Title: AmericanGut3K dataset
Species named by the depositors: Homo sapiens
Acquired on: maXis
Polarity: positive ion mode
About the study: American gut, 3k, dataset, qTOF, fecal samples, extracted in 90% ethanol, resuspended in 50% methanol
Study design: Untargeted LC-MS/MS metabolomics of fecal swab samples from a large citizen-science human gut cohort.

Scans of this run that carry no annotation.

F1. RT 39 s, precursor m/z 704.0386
    90.9782	12
    211.8865	6
    230.9369	9
    233.0672	7
    234.8661	6
    244.9014	7
    279.0003	7
    287.8994	9
    318.9327	11
    336.9887	8
    340.9685	15
    415.8534	7
    438.0089	5
    473.9298	5
    518.7986	7
    522.0005	6
    541.8160	11
    559.9128	11
    580.7864	10
    593.0641	6
    602.0222	18
    630.4500	8
    644.0135	100
    644.9356	6
    645.0094	15
    646.0143	6
    647.4054	7
    664.7557	7
    697.9794	8

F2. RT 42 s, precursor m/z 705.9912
    84.9107	6
    90.9745	10
    101.0310	6
    245.9335	6
    353.8605	8
    380.9164	6
    389.8791	8
    397.0096	7
    436.9646	6
    455.9947	8
    470.9924	9
    513.8414	8
    517.4932	6
    596.8044	10
    602.0208	13
    603.0253	15
    617.4187	10
    617.9565	7
    644.0079	100
    644.1956	5
    644.9491	8

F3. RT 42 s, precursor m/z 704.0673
    212.9153	6
    308.9708	7
    326.8827	5
    353.0812	7
    371.9732	7
    375.2247	7
    430.7808	9
    438.9856	6
    479.9988	7
    480.8478	5
    488.9011	7
    581.9620	7
    582.0191	5
    584.9053	5
    602.0330	5
    617.1327	7
    626.9716	7
    644.0136	100
    644.1729	8
    645.0055	17
    659.9813	5
    680.8271	7
    682.7319	6

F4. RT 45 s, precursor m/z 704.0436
    85.0662	9
    202.9744	6
    322.9196	7
    328.7931	10
    334.9498	7
    369.9798	6
    406.8382	8
    422.9597	6
    456.8574	7
    472.8929	5
    480.0373	12
    498.3712	9
    514.7380	7
    522.7437	7
    524.8571	6
    539.0016	7
    551.3423	7
    565.9596	8
    568.4745	6
    599.4704	11
    602.0303	10
    603.0231	6
    621.9667	6
    622.0257	8
    632.7173	9
    644.0099	100
    645.0071	11
    645.0378	12
    645.9964	9
    660.9418	7
    667.8358	6
    671.5560	8
    685.9814	10

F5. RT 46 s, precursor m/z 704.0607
    82.9421	6
    108.9893	7
    245.9335	9
    250.9785	6
    254.9333	5
    257.0966	10
    316.9313	5
    357.9261	12
    393.9703	9
    487.6966	5
    495.8274	7
    517.9932	9
    565.8522	6
    582.0172	5
    603.0278	6
    616.8557	5
    643.8784	10
    643.9482	6
    644.0161	100
    644.9939	20
    645.0511	8
    683.9722	7
    697.9806	5

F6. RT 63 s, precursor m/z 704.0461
    190.9132	10
    243.9412	9
    268.9994	6
    287.9525	8
    290.0053	8
    295.0688	6
    298.0831	7
    311.9502	6
    338.2036	8
    433.7261	6
    443.7206	6
    455.9908	11
    470.9503	6
    503.8647	10
    576.9784	7
    577.9740	5
    582.0084	6
    596.2489	10
    600.0114	8
    602.0324	8
    602.0797	10
    622.0190	7
    626.6497	11
    630.4241	8
    643.6656	6
    643.8647	7
    644.0088	100
    645.0057	30
    646.0183	6
    677.9366	14

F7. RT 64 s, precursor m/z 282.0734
    99.0782	6
    135.0023	6
    158.8720	6
    181.0397	6
    182.0578	21
    183.0620	10
    184.9519	4
    197.9969	6
    210.0523	35
    210.0925	33
    211.0491	5
    211.0918	5
    234.9574	8
    236.0678	8
    238.0876	100
    239.0909	19
    240.0915	8
    247.2146	4
    276.0446	5

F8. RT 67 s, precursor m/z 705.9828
    129.0500	10
    305.9619	8
    363.0887	7
    393.9660	5
    440.7594	5
    466.8387	8
    476.7448	6
    480.7819	6
    484.7212	5
    521.6906	5
    542.0254	7
    582.0147	8
    583.0110	5
    599.8889	6
    602.0358	13
    603.0149	8
    604.7625	7
    613.7976	6
    620.8386	8
    644.0012	100
    645.0038	16
    645.9957	6
    647.0306	5
    705.9873	21

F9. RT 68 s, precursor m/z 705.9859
    83.0226	15
    84.9126	7
    89.1071	6
    90.9755	6
    142.9381	10
    241.8677	6
    264.9783	7
    314.8961	6
    317.9529	7
    328.9451	7
    398.0290	7
    425.7254	9
    453.9932	6
    467.9454	6
    517.6780	6
    519.9980	7
    527.1856	8
    570.1293	5
    572.7584	6
    577.5635	9
    587.4476	10
    594.6985	8
    602.0421	6
    633.8874	6
    643.9505	5
    644.0166	100
    645.0185	14
    676.3507	9
    685.9673	5
    705.9940	28

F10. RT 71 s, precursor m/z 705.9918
    83.0208	5
    84.0784	8
    88.0988	8
    224.9523	4
    228.0108	4
    245.9993	5
    292.9994	5
    338.9524	7
    455.9736	4
    475.9998	8
    484.9001	4
    489.0178	11
    506.8974	4
    518.0006	5
    523.7335	7
    540.0019	5
    572.0831	5
    602.0261	5
    603.0048	7
    603.1141	4
    614.7531	5
    620.6166	8
    622.0193	5
    644.0146	100
    645.0159	18
    647.7789	6
    665.8240	4
    674.5931	7
    685.9794	4
    686.9388	5
    689.6552	4
    705.9858	20

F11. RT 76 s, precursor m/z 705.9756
    80.9466	5
    140.0725	6
    301.2163	4
    331.0054	6
    373.9684	5
    376.4159	6
    459.8987	6
    488.8766	6
    497.7643	4
    517.9838	7
    541.5864	5
    544.7527	4
    582.0118	4
    602.0318	9
    618.0972	4
    622.0175	6
    639.6718	7
    644.0125	100
    645.0203	18
    646.9412	7
    652.6593	4
    680.0197	5
    702.3802	4

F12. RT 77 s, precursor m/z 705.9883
    183.0649	6
    229.9426	6
    329.1182	5
    349.9651	5
    457.5318	7
    493.0877	6
    500.8248	5
    504.8771	4
    507.1607	6
    538.0035	5
    550.9771	6
    580.6756	3
    581.8517	7
    582.7746	5
    583.0251	6
    594.3708	5
    599.6172	6
    602.0257	11
    604.0372	7
    608.0272	5
    622.0347	7
    632.6730	4
    643.8692	7
    644.0115	100
    644.8580	4
    645.0005	11
    645.0553	8
    685.9380	5
    686.0113	9
    703.9834	7
    705.9831	15

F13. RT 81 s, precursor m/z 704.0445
    328.8666	7
    421.0727	5
    515.0510	6
    544.7358	6
    547.9482	6
    575.4135	8
    602.0395	11
    603.0288	4
    610.9271	6
    632.7750	6
    636.7789	5
    643.9163	6
    644.0057	100
    645.0190	9
    659.3677	7
    669.5043	4

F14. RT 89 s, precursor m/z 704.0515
    84.0606	8
    125.0106	10
    220.9335	7
    248.9717	7
    292.0067	10
    435.7591	5
    435.9789	7
    443.7452	5
    477.9144	5
    514.8072	5
    541.9964	6
    559.9160	5
    566.6973	6
    582.0206	7
    583.0612	6
    602.0261	25
    603.0294	8
    619.7283	5
    636.4453	9
    637.0753	5
    637.9623	12
    643.7055	5
    643.9293	8
    644.0125	100
    645.0180	19
    646.0245	7
    665.9621	9
    685.9664	7
    694.7935	6

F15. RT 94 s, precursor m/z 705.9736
    84.9581	6
    86.9051	5
    186.9130	7
    245.9090	6
    268.8210	7
    355.0528	5
    413.9846	4
    435.9846	5
    493.4549	9
    500.8307	4
    517.9951	4
    519.9810	5
    520.8278	4
    524.8750	4
    546.7811	7
    548.7336	4
    569.4063	9
    602.0203	22
    606.5787	7
    641.4707	4
    643.9410	8
    644.0109	100
    644.8832	6
    658.7690	6
    664.4983	4
    670.8145	6
    705.9739	17

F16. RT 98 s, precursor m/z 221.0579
    134.9416	28
    135.1141	34
    138.0504	29
    149.1295	20
    152.9622	26
    167.0590	32
    170.0686	18
    170.9779	31
    176.9772	20
    184.0735	28
    185.0757	26
    186.0898	100
    197.9570	24
    205.1875	24
    207.9654	37

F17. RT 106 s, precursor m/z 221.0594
    80.9497	5
    90.9799	8
    109.1020	7
    135.1178	11
    149.1309	9
    163.0465	8
    178.1236	9
    181.9200	5
    185.0808	23
    186.0915	41
    187.0942	7
    191.0925	8
    203.1383	8
    204.2146	9
    204.9248	10
    205.1925	12
    210.8268	5
    211.0985	11
    221.0556	100

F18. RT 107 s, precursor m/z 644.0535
    247.9249	11
    265.9459	17
    287.9020	18
    312.9541	19
    330.8592	27
    458.8142	17
    475.7229	12
    483.7074	11
    494.8156	11
    500.8489	12
    522.8309	14
    533.7123	21
    566.0385	11
    578.9515	13
    587.8205	13
    594.6076	17
    596.8506	17
    602.0305	63
    603.0144	12
    636.0156	13
    637.9377	16
    641.0049	100
    642.0063	16

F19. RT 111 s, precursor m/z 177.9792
    84.9594	70
    85.1013	86
    91.0546	67
    99.0027	56
    101.0001	60
    112.9936	79
    119.0546	100
    120.0565	79
    128.9510	47
    131.0847	40
    140.9620	58
    150.0130	54

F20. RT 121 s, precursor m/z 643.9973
    265.9503	12
    277.1086	27
    280.8082	19
    337.9541	12
    339.2191	16
    373.9547	29
    387.9306	15
    396.8915	18
    398.2948	20
    414.3565	21
    473.2996	16
    480.9984	12
    495.9367	12
    501.9874	16
    513.9347	17
    539.4066	19
    540.0037	18
    550.4999	19
    550.7803	18
    564.7943	18
    590.9053	17
    602.0320	35
    604.0331	12
    604.7224	16
    607.2085	17
    628.0980	16
    641.0076	100
    641.4998	28

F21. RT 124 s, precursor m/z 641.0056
    83.0213	44
    228.1346	26
    233.9673	26
    264.0146	33
    292.8990	39
    294.8895	30
    299.9181	34
    335.1747	28
    377.0720	36
    385.1649	48
    391.4011	54
    393.9768	62
    397.9579	31
    437.0195	34
    461.3787	44
    463.9090	44
    471.8448	44
    482.8762	77
    506.8888	30
    520.8273	34
    554.8280	59
    562.0036	30
    576.9549	41
    577.4526	39
    613.0419	26
    618.0056	51
    638.6694	26
    641.0092	100

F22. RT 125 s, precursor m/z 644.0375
    226.9133	39
    278.9006	39
    322.8979	64
    326.7812	46
    359.9414	34
    364.0668	45
    364.8279	46
    412.9673	43
    443.7755	39
    447.9240	55
    470.0787	41
    512.7145	52
    525.8900	45
    533.9604	45
    575.9932	50
    579.1168	37
    581.9914	30
    583.0186	36
    589.0518	48
    597.8647	50
    602.0295	77
    641.0029	45
    641.5142	100

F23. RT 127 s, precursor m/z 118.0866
    108.0400	7
    118.0861	100

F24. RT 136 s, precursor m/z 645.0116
    186.8294	46
    216.9740	34
    246.9195	43
    297.9087	59
    320.1479	36
    328.9004	31
    362.0538	33
    369.9008	36
    434.8734	31
    495.0190	28
    507.1667	44
    516.9304	34
    517.7952	36
    557.1125	43
    557.2442	34
    564.9082	44
    575.8607	33
    577.1058	38
    579.7590	33
    583.0197	33
    585.8741	36
    593.1035	41
    596.2524	39
    602.0157	39
    603.2692	28
    605.3857	41
    615.8328	33
    624.7585	38
    643.3049	34
    645.0085	100

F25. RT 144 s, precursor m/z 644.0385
    184.9631	61
    234.9257	64
    276.9283	94
    299.0177	78
    330.9449	89
    353.9499	64
    388.1833	75
    400.9463	83
    415.9631	56
    437.8753	53
    439.3288	44
    461.8184	61
    465.1774	53
    470.9256	44
    478.9142	56
    514.8890	47
    547.0805	100
    554.2291	97
    560.9396	58
    586.8082	56
    602.0219	69
    602.9818	69
    605.0281	58
    608.9239	47
    622.0278	64
    637.9923	78
    642.0428	92

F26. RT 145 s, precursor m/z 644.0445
    227.9843	24
    353.0762	45
    389.3955	28
    410.4291	32
    424.8905	25
    437.9814	27
    458.9604	39
    497.9973	32
    530.7447	30
    536.7639	55
    540.0023	28
    542.7368	30
    549.1381	30
    555.6575	28
    565.9818	35
    570.3995	38
    574.0284	44
    592.7912	27
    596.0076	55
    603.0356	34
    616.9401	34
    622.0413	24
    623.1627	23
    626.6237	25
    633.8547	23
    641.0007	100

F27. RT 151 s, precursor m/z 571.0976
    279.0913	6
    293.0142	19
    301.0728	100
    302.0763	16
    303.0741	4

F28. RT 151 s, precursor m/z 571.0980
    279.0916	4
    293.0125	20
    301.0724	100
    302.0756	12
    303.0690	5

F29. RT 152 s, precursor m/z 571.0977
    293.0133	15
    301.0728	100
    302.0755	15
    303.0694	3

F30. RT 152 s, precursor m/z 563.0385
    156.0117	10
    204.0408	4
    271.0319	14
    279.0916	23
    290.0113	7
    293.0138	100
    294.0170	9
    295.0104	11
    311.0242	13
    344.9982	9
    346.0044	3
    363.0105	11

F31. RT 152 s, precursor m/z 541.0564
    156.0113	54
    157.0131	4
    271.0319	100
    272.0334	10
    273.0261	7

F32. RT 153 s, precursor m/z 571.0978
    293.0132	16
    301.0726	100
    302.0753	12
    303.0700	6

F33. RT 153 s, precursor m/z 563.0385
    156.0115	7
    204.0465	5
    271.0274	5
    279.0946	9
    293.0130	100
    294.0141	13
    295.0090	9
    311.0141	6
    344.9995	10
    363.0114	9

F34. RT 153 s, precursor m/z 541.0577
    156.0116	39
    271.0320	100
    272.0345	16
    273.0237	6

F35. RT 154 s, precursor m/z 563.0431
    156.0110	12
    195.9729	4
    204.0381	4
    242.0446	4
    271.0162	8
    279.0821	11
    290.8842	5
    292.9341	6
    293.0143	100
    293.0866	4
    294.0139	15
    295.0057	7
    295.1523	4
    301.0795	4
    305.9500	4
    311.0320	4
    319.9483	5
    363.0127	6
    371.0681	4
    402.9656	7
    406.4465	6
    449.8792	4
    471.1231	4
    472.9196	5
    474.9808	6
    492.9810	4
    504.0593	4
    508.9743	4
    511.5848	4
    513.9494	4
    523.9853	5
    525.3188	5
    531.0389	6
    533.1279	5
    537.1199	5
    555.1240	5

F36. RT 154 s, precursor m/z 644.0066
    145.1036	10
    193.1097	10
    218.9005	7
    245.9356	6
    265.9439	10
    269.9324	7
    271.0333	7
    274.0428	11
    274.8601	8
    326.9910	8
    363.0226	8
    371.0896	7
    409.1781	6
    419.9660	10
    470.9628	8
    494.0642	12
    518.0148	6
    518.9255	9
    522.1222	12
    522.9081	6
    525.9998	10
    534.8881	6
    545.1032	7
    558.9960	7
    572.8381	7
    573.9136	7
    598.0182	10
    601.0329	7
    602.0269	17
    603.0139	8
    607.0121	8
    623.0421	8
    639.9708	6
    640.9951	16
    641.5184	9
    644.0084	100

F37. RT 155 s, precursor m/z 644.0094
    192.9288	6
    229.9767	10
    232.8995	9
    248.9781	6
    275.9284	8
    287.9933	6
    290.0152	7
    295.8773	6
    345.0069	8
    348.0085	11
    366.9569	7
    393.9578	7
    430.4958	6
    462.9149	7
    470.2645	9
    501.1588	5
    508.8872	8
    525.8448	5
    538.0067	7
    558.6951	5
    563.1628	7
    571.8893	5
    590.8239	6
    595.9839	6
    602.0242	25
    607.1259	8
    638.4000	11
    640.9748	8
    641.0261	8
    644.0090	100

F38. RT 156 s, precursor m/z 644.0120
    262.0912	8
    313.9452	7
    336.0230	4
    341.9950	6
    352.0729	4
    357.6618	12
    359.0066	4
    364.7492	4
    392.8295	4
    404.8690	3
    455.9773	4
    456.2060	4
    464.9221	4
    480.8370	3
    519.8593	4
    548.7509	6
    567.0828	4
    583.0268	4
    602.0206	9
    608.9733	4
    641.0131	7
    644.0106	100

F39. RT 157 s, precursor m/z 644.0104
    124.0164	6
    181.9593	5
    210.8497	4
    230.9274	5
    237.1104	4
    246.9213	4
    278.8854	5
    304.9794	4
    339.3954	5
    405.9547	4
    419.0962	6
    421.1500	4
    422.8443	4
    440.3938	4
    456.8079	4
    457.9924	5
    466.9868	4
    479.8783	6
    485.0262	6
    487.9600	4
    490.0002	5
    503.8234	4
    511.6162	5
    546.9639	4
    560.8792	4
    572.9163	4
    582.0253	7
    594.0728	4
    598.8092	4
    602.0237	8
    603.0742	3
    638.0637	4
    641.0054	12
    641.5077	8
    641.8083	4
    644.0091	100

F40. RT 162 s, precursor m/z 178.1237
    91.0519	7
    118.9199	7
    119.0522	20
    133.0400	11
    136.9291	9
    137.9636	7
    139.0538	12
    143.0867	9
    154.9364	13
    164.0710	6
    172.0865	6
    172.9494	6
    174.9819	7
    178.1202	100
